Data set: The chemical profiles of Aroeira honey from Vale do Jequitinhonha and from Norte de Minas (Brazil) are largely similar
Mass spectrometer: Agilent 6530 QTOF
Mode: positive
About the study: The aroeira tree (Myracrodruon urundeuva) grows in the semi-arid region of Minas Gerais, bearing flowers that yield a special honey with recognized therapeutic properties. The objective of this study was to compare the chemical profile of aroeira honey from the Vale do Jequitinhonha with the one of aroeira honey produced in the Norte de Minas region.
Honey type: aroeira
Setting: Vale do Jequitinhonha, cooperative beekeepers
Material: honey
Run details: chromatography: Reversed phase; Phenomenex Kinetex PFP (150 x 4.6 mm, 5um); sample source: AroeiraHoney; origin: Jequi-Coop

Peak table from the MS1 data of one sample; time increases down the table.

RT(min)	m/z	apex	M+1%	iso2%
7.26	425.214	1.0e3	-	-
7.26	166.958	1.2e3	-	-
7.26	151.113	1.0e3	-	-
7.27	192.102	2.1e3	-	-
7.27	194.118	1.8e3	-	-
7.27	245.075	1.1e3	-	-
7.27	132.101	9.7e2	-	-
7.27	134.941	9.5e2	-	-
7.28	123.116	1.8e3	-	-
7.28	146.059	1.3e3	-	-
7.28	371.317	1.2e3	-	-
7.28	166.087	1.1e3	-	-
7.28	247.111	1.1e3	-	-
7.28	285.223	1.0e3	-	-
7.28	126.968	1.0e3	-	-
7.28	224.093	8.8e2	-	-
7.29	353.304	1.7e3	-	-
7.29	133.056	1.7e3	-	-
7.29	111.044	1.3e3	-	-
7.29	317.282	8.9e2	-	-
7.29	299.161	8.7e2	-	-
7.30	441.299	1.0e3	-	-
7.30	187.152	9.6e2	-	-
7.31	122.968	1.5e3	-	-
7.31	175.921	1.0e3	-	-
7.31	191.119	1.7e3	-	-
7.31	129.100	1.1e3	-	-
7.31	109.077	9.1e2	-	-
7.32	146.095	1.0e3	-	-
7.32	419.317	9.4e2	-	-
7.33	128.144	3.4e3	-	-
7.33	117.058	2.7e3	-	-
7.33	138.965	1.8e3	-	-
7.33	351.084	1.3e3	-	-
7.33	103.055	1.2e3	-	-
7.33	207.032	9.5e2	-	-
7.33	389.178	9.2e2	-	-
7.34	118.086	3.3e3	-	-
7.34	111.060	2.7e3	-	-
7.34	228.041	1.0e3	-	-
7.35	109.045	2.8e3	-	-
7.35	142.087	1.5e3	-	-
7.35	222.025	1.4e3	-	-
7.36	123.059	1.8e3	-	-
7.36	311.136	1.1e3	-	-
7.36	136.060	9.4e2	-	-
7.36	108.081	9.2e2	-	-
7.36	298.243	8.8e2	-	-
7.37	365.107	1.1e3	-	-
7.37	114.948	1.0e3	-	-
7.37	247.108	1.6e3	-	-
7.37	422.328	8.7e2	-	-
7.38	190.086	2.4e3	-	-
7.38	509.174	1.2e3	-	-
7.39	509.179	9.5e2	-	-
7.39	467.202	9.5e2	-	-
7.40	136.075	9.5e2	-	-
7.42	145.077	1.5e3	-	-
7.42	130.085	1.2e3	-	-
7.42	428.181	1.8e3	-	-
7.42	429.241	1.0e3	-	-
7.42	175.919	9.5e2	-	-
7.43	311.136	1.1e3	-	-
7.44	149.059	2.1e3	-	-
7.44	123.082	9.1e2	-	-
7.44	243.940	8.9e2	-	-
7.45	321.145	1.0e3	-	-
7.46	176.070	1.1e3	-	-
7.46	121.100	9.1e2	-	-
7.47	176.108	3.3e3	-	-
7.47	216.104	2.8e3	-	-
7.47	258.171	2.1e3	-	-
7.47	167.034	1.7e3	-	-
7.47	279.158	1.3e3	-	-
7.47	319.164	1.1e3	-	-
7.47	253.109	1.1e3	-	-
7.48	371.315	9.2e2	-	-
7.48	158.097	8.9e2	-	-
7.48	149.060	1.9e3	-	-
7.48	279.161	1.4e3	-	-
7.48	234.150	1.2e3	-	-
7.48	222.114	1.1e3	-	-
7.48	154.049	1.1e3	-	-
7.49	185.111	1.4e3	-	-
7.49	166.960	1.4e3	-	-
7.49	147.045	1.2e3	-	-
7.51	322.129	1.9e3	-	-
7.52	152.982	1.4e3	-	-
7.52	109.028	1.1e3	-	-
7.53	140.958	1.5e3	-	-
7.53	131.067	9.3e2	-	-
7.53	311.141	8.6e2	-	-
7.53	146.061	2.5e3	-	-
7.53	126.968	1.0e3	-	-
7.53	134.098	9.8e2	-	-
7.53	147.066	9.1e2	-	-
7.54	313.126	2.2e3	-	-
7.54	123.100	1.6e3	-	-
7.54	329.173	1.4e3	-	-
7.54	122.054	1.3e3	-	-
7.54	126.949	1.3e3	-	-
7.54	109.070	8.9e2	-	-
7.55	313.129	2.3e3	-	-
7.55	105.034	1.2e3	-	-
7.55	325.271	1.1e3	-	-
7.55	374.182	9.6e2	-	-
7.55	243.941	8.9e2	-	-
7.56	244.942	2.2e3	-	-
7.56	322.202	1.5e3	-	-
7.56	189.078	9.3e2	-	-
7.57	373.185	2.9e3	-	-
7.57	141.002	1.2e3	-	-
7.57	353.307	1.0e3	-	-
7.58	309.097	2.7e3	-	-
7.58	367.102	2.4e3	30	-
7.58	165.054	1.3e3	-	-
7.58	144.102	9.5e2	-	-
7.58	292.082	8.9e2	-	-
7.58	310.095	1.7e3	-	-
7.58	207.034	9.4e2	-	-
7.59	502.192	1.4e3	-	-
7.59	170.996	1.1e3	-	-
7.59	124.965	1.0e3	-	-
7.60	521.206	2.0e3	-	-
7.60	164.069	9.8e2	-	-
7.61	315.158	1.6e3	-	-
7.61	542.189	9.8e2	-	-
7.61	114.067	8.6e2	-	-
7.62	250.085	9.8e2	-	-
7.62	109.066	9.7e2	-	-
7.63	365.105	1.4e3	-	-
7.64	121.029	2.3e3	-	-
7.64	134.893	1.6e3	-	-
7.64	322.200	1.2e3	-	-
7.65	333.105	2.5e3	-	-
7.65	227.128	1.1e3	-	-
7.65	134.098	9.5e2	-	-
7.65	302.192	8.7e2	-	-
7.66	153.139	3.3e3	-	-
7.66	291.135	2.0e3	-	-
7.66	382.147	1.4e3	-	-
7.66	129.102	1.3e3	-	-
7.66	185.110	1.1e3	-	-
7.66	398.179	1.0e3	-	-
7.66	175.918	9.6e2	-	-
7.66	147.091	8.9e2	-	-
7.67	149.059	1.7e3	-	-
7.68	351.080	1.4e3	-	-
7.68	134.942	9.0e2	-	-
7.69	279.160	1.6e3	-	-
7.69	127.040	1.4e3	-	-
7.69	441.802	1.3e3	-	-
7.69	312.145	2.6e3	-	-
7.69	208.096	1.6e3	-	-
7.69	193.928	9.1e2	-	-
7.69	311.134	8.9e2	-	-
7.70	402.114	1.4e3	-	-
7.70	389.182	1.2e3	-	-
7.70	347.125	9.2e2	-	-
7.71	165.102	3.1e3	14	-
7.71	196.097	2.0e3	-	-
7.71	234.149	1.2e3	-	-
7.71	162.092	1.1e3	-	-
7.71	111.010	9.1e2	-	-
7.72	367.101	2.5e3	-	-
7.72	239.147	1.2e3	-	-
7.73	103.054	1.3e3	-	-
7.73	136.111	1.0e3	-	-
7.73	277.098	9.5e2	-	-
7.74	238.144	3.1e3	-	-
7.74	427.163	1.3e3	-	-
7.74	141.001	1.2e3	-	-
7.74	175.919	8.6e2	-	-
7.75	360.155	2.4e3	-	-
7.75	323.132	1.3e3	-	-
7.75	158.155	1.2e3	-	-
7.75	150.094	1.1e3	-	-
7.75	162.056	2.2e3	-	-
7.75	287.063	1.5e3	-	-
7.75	309.101	1.4e3	-	-
7.75	175.087	9.0e2	-	-
7.75	233.137	8.9e2	-	-
7.76	262.135	2.4e3	-	-
7.76	266.140	2.0e3	-	-
7.76	219.078	1.6e3	-	-
7.77	122.968	1.3e3	-	-
7.77	124.039	8.7e2	-	-
7.78	529.154	2.6e3	27	-
7.78	146.061	2.3e3	-	-
7.78	243.944	1.0e3	-	-
7.78	309.124	8.9e2	-	-
7.79	351.077	1.8e3	31	-
7.79	309.097	1.5e3	-	-
7.79	207.031	1.2e3	-	-
7.79	341.264	9.9e2	-	-
7.79	290.159	9.5e2	-	-
7.80	265.025	1.1e3	-	-
7.80	313.120	8.7e2	-	-
7.80	178.086	8.9e2	-	-
7.81	247.109	2.7e3	-	-
7.81	109.028	9.4e2	-	-
7.82	141.004	1.1e3	-	-
7.82	334.111	9.7e2	-	-
7.82	234.146	9.1e2	-	-
7.83	113.964	2.1e3	-	-
7.83	138.963	1.2e3	-	-
7.83	201.104	1.2e3	-	-
7.83	105.034	1.1e3	-	-
7.83	216.978	8.9e2	-	-
7.85	253.109	1.1e3	-	-
7.86	241.944	2.4e3	-	-
7.87	135.045	9.2e2	-	-
7.88	175.086	1.3e3	-	-
7.89	275.110	2.1e3	-	-
7.89	289.095	1.3e3	-	-
7.90	207.035	9.8e2	-	-
7.91	150.112	1.1e3	-	-
7.91	243.940	9.5e2	-	-
7.91	313.180	9.4e2	-	-
7.91	142.948	8.8e2	-	-
7.91	122.054	1.2e3	-	-
7.91	127.039	1.0e3	-	-
7.92	279.156	1.1e3	-	-
7.92	309.099	1.1e3	-	-
7.92	134.943	9.4e2	-	-
7.92	419.317	8.7e2	-	-
7.93	319.129	2.9e3	-	-
7.93	217.106	1.3e3	-	-
7.93	126.950	1.1e3	-	-
7.93	328.139	9.7e2	-	-
7.94	170.994	9.2e2	-	-
7.94	107.086	9.0e2	-	-
7.95	479.168	1.4e3	44	-
7.95	313.119	1.1e3	-	-
7.96	225.111	1.3e3	-	-
7.96	175.087	1.1e3	-	-
7.96	446.798	9.6e2	-	-
7.96	176.071	9.2e2	-	-
7.96	327.135	1.9e3	-	-
7.96	332.021	1.1e3	-	-
7.96	126.967	9.2e2	-	-
7.97	501.158	3.5e3	21	-
7.97	107.050	2.6e3	-	-
7.97	120.056	2.4e3	-	-
7.97	218.079	2.2e3	-	-
7.97	280.051	1.1e3	-	-
7.97	117.058	1.1e3	-	-
7.97	138.097	1.0e3	-	-
7.97	429.132	1.0e3	-	-
7.98	240.062	3.2e3	-	-
7.98	231.121	2.3e3	-	-
7.98	149.059	2.3e3	-	-
7.98	365.105	1.8e3	-	-
7.98	144.102	1.1e3	-	-
7.98	399.125	9.8e2	-	-
7.98	331.130	9.4e2	-	-
7.99	234.044	2.4e3	-	-
7.99	119.048	1.7e3	-	-
7.99	289.090	1.4e3	-	-
7.99	305.153	1.4e3	-	-
8.00	360.105	1.8e3	-	-
8.00	137.964	1.3e3	-	-
8.00	127.073	1.3e3	-	-
8.01	323.161	2.2e3	31	-
8.01	311.138	1.1e3	-	-
8.01	130.088	8.8e2	-	-
8.01	121.103	8.7e2	-	-
8.02	254.094	2.0e3	-	-
8.02	185.109	1.0e3	-	-
8.02	330.190	1.1e3	-	-
8.02	122.060	9.2e2	-	-
8.02	160.114	8.8e2	-	-
8.03	296.149	1.9e3	-	-
8.03	228.102	1.2e3	-	-
8.03	353.302	1.1e3	-	-
8.03	165.057	1.1e3	-	-
8.03	302.195	9.0e2	-	-
8.04	110.976	2.3e3	-	-
8.04	309.097	1.9e3	-	-
8.04	314.160	1.7e3	-	-
8.04	301.187	1.4e3	-	-
8.04	105.035	1.1e3	-	-
8.05	141.000	1.0e3	-	-
8.06	207.032	1.1e3	-	-
8.06	303.143	1.1e3	-	-
8.06	387.120	1.0e3	-	-
8.07	529.202	2.9e3	-	-
8.07	258.076	2.8e3	-	-
8.07	217.106	1.8e3	-	-
8.07	153.139	1.9e3	-	-
8.07	279.158	1.5e3	-	-
8.07	353.306	1.0e3	-	-
8.07	390.176	8.8e2	-	-
8.08	178.087	2.6e3	-	-
8.08	351.080	1.5e3	-	-
8.08	225.109	1.1e3	-	-
8.08	111.011	1.0e3	-	-
8.09	238.108	2.5e3	-	-
8.09	129.055	1.2e3	-	-
8.10	104.050	1.0e3	-	-
8.10	334.105	1.0e3	-	-
8.10	170.996	9.0e2	-	-
8.11	227.126	1.1e3	-	-
8.12	141.003	1.1e3	-	-
8.12	227.123	1.1e3	-	-
8.12	441.298	9.1e2	-	-
8.12	107.050	9.2e2	-	-
8.12	273.186	9.2e2	-	-
8.13	132.045	2.9e3	-	-
8.13	240.943	2.9e3	-	-
8.13	216.979	1.3e3	-	-
8.13	134.942	1.2e3	-	-
8.14	331.129	2.6e3	35	-
8.14	123.099	1.3e3	-	-
8.14	311.138	1.0e3	-	-
8.14	257.133	8.8e2	-	-
8.16	392.287	8.7e2	-	-
8.17	105.070	3.5e3	-	-
8.17	356.135	2.5e3	-	-
8.17	161.060	1.6e3	-	-
8.17	144.102	1.4e3	-	-
8.17	257.090	1.3e3	-	-
8.18	266.140	2.2e3	-	-
8.18	382.148	1.3e3	-	-
8.18	327.133	1.2e3	-	-
8.18	201.107	1.6e3	-	-
8.18	353.302	1.1e3	-	-
8.19	140.956	1.5e3	-	-
8.19	120.908	1.1e3	-	-
8.19	325.273	9.5e2	-	-
8.20	108.080	1.2e3	-	-
8.20	105.034	9.2e2	-	-
8.21	149.061	1.6e3	-	-
8.22	371.169	3.0e3	-	-
8.22	351.083	1.3e3	-	-
8.22	279.134	1.2e3	-	-
8.22	265.022	1.1e3	-	-
8.22	365.109	1.1e3	-	-
8.23	451.169	1.3e3	-	-
8.23	108.083	1.3e3	-	-
8.23	158.061	9.7e2	-	-
8.23	112.956	2.0e3	-	-
8.23	227.127	1.2e3	-	-
8.23	347.087	1.1e3	-	-
8.23	216.978	9.9e2	-	-
8.23	201.125	9.1e2	-	-
8.24	126.968	1.1e3	-	-
8.24	151.111	9.8e2	-	-
8.25	303.141	1.7e3	-	-
8.25	138.963	1.1e3	-	-
8.26	321.145	2.4e3	34	-
8.26	334.108	1.2e3	-	-
8.27	225.110	2.4e3	-	-
8.27	152.981	1.4e3	-	-
8.27	104.108	9.7e2	-	-
8.27	382.151	9.1e2	-	-
8.28	259.078	1.2e3	-	-
8.28	217.103	1.1e3	-	-
8.28	211.087	1.0e3	-	-
8.29	188.071	3.2e3	-	-
8.29	146.060	3.1e3	-	-
8.29	276.122	1.7e3	-	-
8.29	218.064	8.9e2	-	-
8.29	180.066	1.6e3	-	-
8.29	118.065	1.2e3	-	-
8.30	133.928	2.3e3	-	-
8.30	303.136	1.8e3	-	-
8.30	135.044	1.7e3	-	-
8.30	218.067	1.5e3	-	-
8.30	140.958	1.2e3	-	-
8.30	136.985	8.6e2	-	-
8.31	290.113	1.8e3	-	-
8.31	313.178	8.6e2	-	-
8.32	137.965	1.1e3	-	-
8.33	324.163	2.7e3	-	-
8.33	391.285	1.9e3	-	-
8.33	185.111	1.1e3	-	-
8.33	208.105	1.1e3	-	-
8.34	393.301	1.7e3	-	-
8.34	162.110	9.6e2	-	-
8.34	141.958	1.6e3	-	-
8.34	360.107	1.1e3	-	-
8.34	332.125	8.7e2	-	-
8.35	127.040	1.1e3	-	-
8.35	259.079	1.0e3	-	-
8.36	272.185	1.2e3	-	-
8.36	133.064	9.5e2	-	-
8.36	419.312	9.0e2	-	-
8.37	274.108	2.1e3	-	-
8.37	121.101	9.2e2	-	-
8.38	304.128	2.0e3	-	-
8.38	123.101	1.6e3	-	-
8.38	217.106	1.3e3	-	-
8.38	267.120	1.3e3	-	-
8.39	233.136	1.4e3	-	-
8.39	353.122	1.1e3	-	-
8.39	156.080	1.0e3	-	-
8.39	154.974	9.0e2	-	-
8.40	185.107	9.6e2	-	-
8.40	441.296	9.0e2	-	-
